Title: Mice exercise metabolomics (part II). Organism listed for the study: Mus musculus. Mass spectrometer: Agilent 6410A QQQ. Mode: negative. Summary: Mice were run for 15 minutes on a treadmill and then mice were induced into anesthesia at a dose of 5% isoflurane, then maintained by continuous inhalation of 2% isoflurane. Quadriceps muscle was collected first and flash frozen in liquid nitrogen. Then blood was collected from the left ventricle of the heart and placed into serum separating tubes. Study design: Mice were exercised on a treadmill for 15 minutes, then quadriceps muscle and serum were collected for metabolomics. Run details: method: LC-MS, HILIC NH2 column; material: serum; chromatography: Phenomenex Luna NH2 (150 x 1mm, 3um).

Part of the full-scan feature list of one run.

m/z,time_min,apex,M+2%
141.018,17.56,8.9e2,-
257.926,17.56,8.9e2,-
196.907,17.58,1.4e3,-
157.127,17.59,1.7e3,-
173.961,17.59,1.1e3,-
195.909,17.59,1.1e3,-
219.848,17.59,1.1e3,-
339.037,17.59,7.1e2,-
195.919,17.64,1.2e3,-
289.925,17.64,9.5e2,-
211.946,17.64,8.7e2,-
503.287,17.69,1.3e3,-
366.891,17.73,1.8e3,-
337.902,17.73,9.3e2,-
339.035,17.73,7.2e2,-
174.957,17.74,1.6e3,-
257.823,17.74,1.5e3,-
195.813,17.76,2.2e3,-
249.040,17.76,1.6e3,-
115.079,17.76,1.1e3,-
255.826,17.78,1.3e3,-
198.959,17.78,1.0e3,-
208.076,17.78,8.9e2,-
221.845,17.78,7.1e2,-
299.821,17.79,8.7e2,-
235.183,17.79,7.1e2,-
365.890,17.79,6.9e2,-
160.844,17.81,2.0e3,-
274.884,17.81,1.0e3,-
501.267,17.81,9.2e2,-
488.279,17.81,7.1e2,-
248.049,17.83,7.2e2,-
164.840,17.83,7.1e2,-
338.902,17.83,7.0e2,-
227.205,17.83,6.5e2,-
290.911,17.84,1.2e3,-
294.891,17.84,7.4e2,-
161.843,17.84,7.1e2,-
271.161,17.84,6.5e2,-
196.910,17.86,1.4e3,-
259.927,17.86,8.2e2,-
344.003,17.86,7.7e2,-
440.875,17.88,6.5e2,-
259.820,17.88,6.5e2,-
289.914,17.89,1.2e3,-
285.100,17.89,7.8e2,-
489.283,17.91,1.2e3,-
339.040,17.91,8.3e2,-
199.173,17.91,6.6e2,-
283.266,17.93,1.9e3,-
311.908,17.93,1.0e3,-
447.273,17.93,6.6e2,-
311.913,17.94,1.0e3,-
195.908,17.94,7.5e2,-
141.020,17.94,6.4e2,-
143.111,17.96,8.5e2,-
193.055,17.96,7.1e2,-
209.067,17.96,6.9e2,-
470.256,17.96,6.4e2,-
330.923,17.98,1.6e3,-
268.904,17.98,1.3e3,-
198.956,17.98,8.8e2,-
806.990,17.98,7.6e2,-
503.278,17.99,1.5e3,-
212.934,17.99,9.6e2,-
352.861,17.99,8.5e2,-
257.820,18.01,1.4e3,-
173.958,18.01,1.1e3,-
176.048,18.01,9.2e2,-
208.072,18.01,8.2e2,-
221.844,18.01,7.5e2,-
444.243,18.01,7.4e2,-
255.828,18.04,1.1e3,-
261.060,18.04,1.0e3,-
285.104,18.04,8.4e2,-
515.284,18.04,7.1e2,-
162.842,18.06,1.8e3,-
255.823,18.06,1.5e3,-
289.911,18.06,1.2e3,-
449.290,18.06,7.9e2,-
250.981,18.06,7.7e2,-
297.825,18.08,1.3e3,-
433.297,18.08,1.2e3,-
214.919,18.09,1.6e3,-
338.902,18.09,7.7e2,-
260.923,18.09,6.9e2,-
276.936,18.09,6.6e2,-
199.808,18.11,1.6e3,-
982.998,18.11,1.5e3,-
157.128,18.11,1.3e3,-
176.051,18.11,1.2e3,-
332.918,18.11,8.7e2,-
339.035,18.11,8.4e2,-
156.947,18.11,6.4e2,-
958.972,18.13,1.2e3,-
195.039,18.13,6.7e2,-
257.824,18.14,1.7e3,-
196.910,18.14,1.0e3,-
442.871,18.16,6.8e2,-
327.018,18.16,6.7e2,-
343.999,18.18,1.0e3,-
370.869,18.18,8.3e2,-
477.267,18.18,7.3e2,-
338.896,18.18,7.3e2,-
635.359,18.19,9.8e2,-
325.022,18.21,1.2e3,-
219.850,18.21,1.0e3,-
136.939,18.23,1.8e3,-
501.260,18.23,9.3e2,-
214.916,18.24,1.6e3,-
325.019,18.24,1.2e3,-
143.108,18.24,9.5e2,-
256.241,18.24,7.3e2,-
159.848,18.24,7.0e2,-
195.814,18.26,2.2e3,-
249.038,18.26,1.7e3,-
173.959,18.26,1.3e3,-
433.298,18.26,1.2e3,-
198.958,18.26,9.9e2,-
212.932,18.26,9.1e2,-
293.891,18.26,8.6e2,-
442.866,18.29,6.8e2,-
177.043,18.29,6.5e2,-
314.908,18.31,1.3e3,-
176.047,18.31,9.2e2,-
221.844,18.31,8.6e2,-
137.030,18.31,8.0e2,-
274.884,18.33,1.0e3,-
261.061,18.34,1.1e3,-
313.914,18.34,8.2e2,-
503.273,18.36,1.4e3,-
219.849,18.38,1.0e3,-
461.273,18.38,1.0e3,-
299.823,18.38,9.6e2,-
155.952,18.38,7.9e2,-
440.876,18.38,7.0e2,-
134.898,18.39,1.4e3,-
276.935,18.39,7.4e2,-
806.991,18.39,7.2e2,-
289.911,18.41,1.2e3,-
257.821,18.43,1.9e3,-
366.889,18.44,1.6e3,-
208.076,18.44,7.3e2,-
705.995,18.44,6.7e2,-
290.912,18.46,8.0e2,-
489.279,18.48,1.3e3,-
325.026,18.48,9.5e2,-
256.237,18.48,6.8e2,-
193.056,18.48,6.7e2,-
136.942,18.49,1.9e3,-
115.080,18.49,1.1e3,-
259.820,18.49,7.1e2,-
515.284,18.49,6.7e2,-
257.928,18.51,1.3e3,-
261.063,18.51,1.1e3,-
259.926,18.51,8.1e2,-
250.983,18.51,6.9e2,-
365.894,18.51,6.9e2,-
283.267,18.53,1.7e3,-
311.910,18.53,1.2e3,-
260.920,18.53,6.7e2,-
255.824,18.54,1.8e3,-
171.142,18.54,9.3e2,-
352.862,18.54,7.2e2,-
370.869,18.54,6.6e2,-
212.935,18.54,6.6e2,-
337.902,18.56,1.2e3,-
344.003,18.56,1.1e3,-
477.265,18.56,8.1e2,-
194.907,18.58,1.5e3,-
314.906,18.58,1.2e3,-
293.892,18.58,6.7e2,-
325.021,18.59,1.1e3,-
299.821,18.61,1.1e3,-
256.236,18.61,7.4e2,-
176.046,18.63,9.2e2,-
297.828,18.64,1.4e3,-
134.901,18.64,1.0e3,-
444.246,18.68,6.5e2,-
293.998,18.69,2.1e3,-
416.102,18.69,2.0e3,-
90.021,18.69,1.2e3,-
89.045,18.69,8.1e2,-
410.088,18.69,7.2e2,-
411.078,18.71,2.1e3,-
257.824,18.71,1.4e3,-
198.955,18.71,1.2e3,-
495.079,18.71,7.1e2,-
71.036,18.71,6.8e2,-
371.977,18.73,2.1e3,-
425.095,18.73,1.2e3,-
430.117,18.73,8.8e2,-
505.274,18.74,7.5e2,-
463.269,18.74,6.6e2,-
257.820,18.76,1.5e3,-
134.897,18.76,1.1e3,-
450.950,18.76,9.5e2,-
338.893,18.78,6.5e2,-
285.099,18.79,8.3e2,-
287.914,18.81,1.8e3,-
